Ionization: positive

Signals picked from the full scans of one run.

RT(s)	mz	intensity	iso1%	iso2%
9	141.962	1.3e2	-	-
13	113.967	4.3e1	-	-
13	130.970	4.1e1	-	-
21	158.965	6.8e1	-	-
25	158.963	7.4e1	-	-
27	141.962	1.2e2	-	-
36	158.964	6.0e1	-	-
42	110.003	7.4e2	-	-
42	182.965	2.5e2	-	-
42	128.022	1.3e2	-	-
42	639.893	1.1e2	-	-
42	670.847	8.8e1	-	-
42	296.947	5.3e1	-	-
43	223.993	3.8e2	-	-
43	112.009	2.4e2	6	-
43	254.949	2.1e2	-	-
43	200.977	1.9e2	-	-
43	213.921	1.7e2	-	-
43	640.889	1.6e2	-	-
43	268.953	1.1e2	30	52
43	671.847	1.0e2	-	-
43	642.883	8.7e1	59	-
43	112.972	7.9e1	-	-
43	255.949	7.5e1	-	-
43	299.905	7.4e1	-	-
43	202.974	7.0e1	-	-
43	201.978	6.6e1	-	-
43	443.882	3.9e1	-	-
43	111.012	2.5e2	-	-
43	140.964	2.2e2	-	-
43	638.889	1.4e2	-	-
43	225.991	1.4e2	25	-
43	151.039	1.2e2	-	-
43	413.886	1.1e2	-	-
43	114.991	9.8e1	-	-
43	384.933	9.0e1	-	-
43	184.966	8.6e1	-	-
43	100.027	4.7e1	-	-
43	214.920	4.4e1	-	-
46	510.792	1.0e2	-	-
46	780.655	8.8e1	-	-
46	678.721	5.9e1	-	-
47	274.879	2.9e2	-	-
47	374.818	1.8e2	-	-
47	946.581	1.1e2	-	-
47	1030.538	9.7e1	-	-
47	964.555	9.7e1	-	-
47	1200.470	9.0e1	-	-
47	358.843	8.8e1	-	-
47	276.876	7.9e1	-	-
47	1268.452	4.4e1	-	-
47	290.849	2.8e3	-	-
47	206.884	1.6e3	-	-
47	542.737	1.1e3	8	52
47	292.851	9.5e2	-	-
47	122.925	8.9e2	-	-
47	458.775	8.9e2	-	-
47	460.774	4.0e2	-	-
47	526.764	3.7e2	-	-
47	442.803	2.7e2	-	-
47	528.763	1.8e2	-	-
47	626.700	1.7e2	-	-
47	610.731	1.5e2	-	-
47	794.627	1.5e2	-	-
47	878.591	1.4e2	-	-
47	862.615	1.1e2	-	-
47	190.915	1.0e2	-	-
47	1048.516	9.0e1	-	-
47	1032.532	8.4e1	-	-
47	952.540	7.7e1	-	-
47	1050.501	6.4e1	-	-
47	1286.410	5.5e1	-	-
47	1039.531	5.4e1	-	-
47	1285.423	4.1e1	-	-
48	208.889	4.9e2	-	-
48	124.926	1.7e2	-	-
48	880.590	1.3e2	-	-
48	294.853	1.2e2	-	-
48	1216.435	7.7e1	-	-
48	448.762	5.7e1	-	-
48	989.543	5.0e1	-	-
48	212.850	2.1e2	-	-
49	208.976	1.1e3	-	-
49	104.104	5.9e2	-	-
49	171.020	3.9e2	-	-
49	185.036	3.7e2	-	-
49	175.122	1.5e2	-	-
49	105.113	8.2e1	-	-
50	133.063	8.8e1	-	-
51	130.051	3.4e2	-	-
51	148.060	5.0e2	-	-
51	147.079	1.9e2	-	-
51	102.056	1.0e2	-	-
52	215.023	9.8e1	-	-
52	219.030	1.1e2	-	-
53	219.032	1.2e2	-	-
53	455.123	2.6e2	-	-
54	159.054	3.9e1	-	-
55	293.067	4.3e2	-	-
55	265.022	4.6e1	-	-
55	263.020	4.6e2	-	-
56	133.062	4.6e1	-	-
56	414.053	4.3e1	-	-
56	543.138	6.3e2	16	-
56	382.088	6.1e2	-	-
56	383.086	4.6e2	-	-
56	325.117	4.1e2	-	-
56	335.069	3.5e2	-	-
56	365.110	3.2e2	-	-
56	723.205	3.0e2	-	-
56	490.188	1.9e2	-	-
56	145.052	1.4e2	-	-
56	123.058	1.1e2	-	-
56	163.063	9.2e1	-	-
56	707.220	8.8e1	-	-
56	289.098	8.3e1	-	-
56	261.042	6.2e1	-	-
56	541.144	5.3e1	-	-
56	885.251	5.0e1	-	-
56	271.085	4.9e1	-	-
57	348.076	6.8e2	13	-
57	276.127	3.8e2	-	-
57	738.157	1.3e2	56	-
57	484.128	1.3e2	-	-
57	712.206	8.5e1	-	-
57	475.186	5.4e1	-	-
57	677.190	4.5e1	-	-
57	364.070	4.0e1	-	-
57	136.064	4.1e1	-	-
58	514.136	8.5e1	-	-
58	396.047	6.9e1	-	-
58	366.117	4.5e1	-	-
58	275.997	4.2e1	-	-
59	517.013	7.6e1	-	-
59	104.109	1.1e2	-	-
60	460.213	5.1e1	-	-
60	247.047	4.6e1	-	-
61	118.089	9.1e1	-	-
66	277.976	4.7e1	-	-
74	263.021	5.9e1	-	-
77	118.089	1.5e2	-	-
78	348.074	6.6e2	-	-
78	217.132	4.2e1	-	-
79	161.097	4.0e1	-	-
84	141.962	4.6e1	-	-
85	150.062	9.3e1	-	-
85	133.034	7.1e1	-	-
88	242.994	1.5e2	-	-
88	113.026	7.4e1	-	-
88	222.064	5.7e1	-	-
89	169.015	2.2e2	11	-
89	143.038	6.5e1	-	-
89	450.988	6.2e1	-	-
89	141.022	6.0e1	-	-
89	405.992	5.7e1	-	-
89	337.094	3.1e2	33	-
89	673.187	5.3e1	-	-
90	393.990	2.3e2	-	-
90	437.981	2.0e2	-	-
90	129.021	1.9e2	-	-
90	139.006	1.8e2	-	-
90	157.018	6.7e1	-	-
90	322.091	7.0e1	-	-
90	111.011	5.7e1	-	-
91	229.158	5.1e1	-	-
100	123.046	2.0e2	10	-
101	165.056	2.0e2	12	-
106	141.961	5.3e1	-	-
107	158.967	4.9e1	-	-
108	322.090	1.3e2	-	-
109	332.146	1.1e2	-	-
110	113.037	7.6e1	-	-
112	613.166	2.6e2	26	-
112	136.077	2.0e2	-	-
112	123.047	6.9e1	-	-
112	147.047	6.4e1	-	-
113	307.083	3.1e2	27	-
113	165.058	3.0e2	-	-
113	484.126	1.1e2	-	-
113	308.087	7.1e1	-	-
113	355.084	4.3e1	-	-
113	130.052	3.9e1	-	-
113	289.978	4.8e1	-	-
115	170.049	4.7e1	-	-
117	348.075	2.2e2	-	-
118	132.102	3.9e2	-	-
118	348.081	1.2e2	31	-
119	136.065	1.7e2	-	-
120	141.961	5.0e1	-	-
122	133.109	6.6e1	-	-
122	284.109	4.4e1	-	-
127	130.970	4.9e1	-	-
132	141.962	5.0e1	-	-
138	538.137	5.4e1	-	-
140	158.964	7.0e1	-	-
147	113.967	4.6e1	-	-
153	166.082	7.6e2	-	-
153	120.079	5.9e2	-	-
153	167.094	1.4e2	-	-
153	121.087	1.1e2	-	-
